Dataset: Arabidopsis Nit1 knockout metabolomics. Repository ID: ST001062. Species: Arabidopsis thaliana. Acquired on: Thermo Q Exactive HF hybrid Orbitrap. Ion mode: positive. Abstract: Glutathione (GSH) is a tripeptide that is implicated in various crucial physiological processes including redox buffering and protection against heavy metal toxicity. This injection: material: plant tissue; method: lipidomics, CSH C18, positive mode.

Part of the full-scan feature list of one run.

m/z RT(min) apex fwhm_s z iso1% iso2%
1073.979 12.03 7.2e5 2 1 75 -
968.918 12.04 1.6e6 2 1 81 25
1025.316 12.04 1.2e6 2 2 71 -
902.870 12.04 1.1e6 2 1 68 -
687.681 12.05 1.6e6 2 1 53 14
878.870 12.05 8.2e5 2 1 54 26
279.153 12.05 1.4e6 4 - - -
853.858 12.05 5.6e5 2 - - -
852.854 12.05 5.4e5 2 - - -
141.001 12.06 4.5e6 4 - - -
1091.808 12.06 3.0e6 2 2 140 -
214.102 12.06 1.3e6 9 - - -
1091.308 12.06 1.1e6 2 - - -
1063.323 12.06 8.8e5 2 2 78 -
214.074 12.07 8.0e5 13 - - -
397.384 12.07 6.0e5 3 1 36 -
1113.011 12.08 2.3e6 2 1 84 35
980.939 12.08 8.0e5 2 1 71 -
1013.904 12.08 7.5e5 2 1 81 -
1128.317 12.09 1.9e6 2 2 203 -
681.635 12.10 4.9e6 2 1 54 18
448.841 12.10 2.5e6 3 2 57 -
896.675 12.10 2.4e6 3 1 63 -
613.572 12.10 2.2e6 3 1 54 -
636.645 12.10 2.2e6 2 1 41 -
698.661 12.10 1.8e6 2 1 52 -
987.888 12.10 1.4e6 2 1 76 -
1099.334 12.10 1.3e6 2 2 121 -
429.373 12.10 1.2e6 3 - - -
868.644 12.10 1.0e6 3 1 64 -
1011.958 12.10 1.0e6 3 - - -
947.857 12.10 1.0e6 3 1 70 -
897.841 12.10 1.0e6 2 1 72 -
434.826 12.10 9.0e5 2 2 66 -
415.430 12.10 8.3e5 2 - - -
259.242 12.10 6.5e5 2 - - -
327.305 12.10 5.9e5 4 - - -
149.133 12.10 5.4e5 5 - - -
217.195 12.10 5.3e5 5 - - -
630.598 12.10 5.1e5 3 - - -
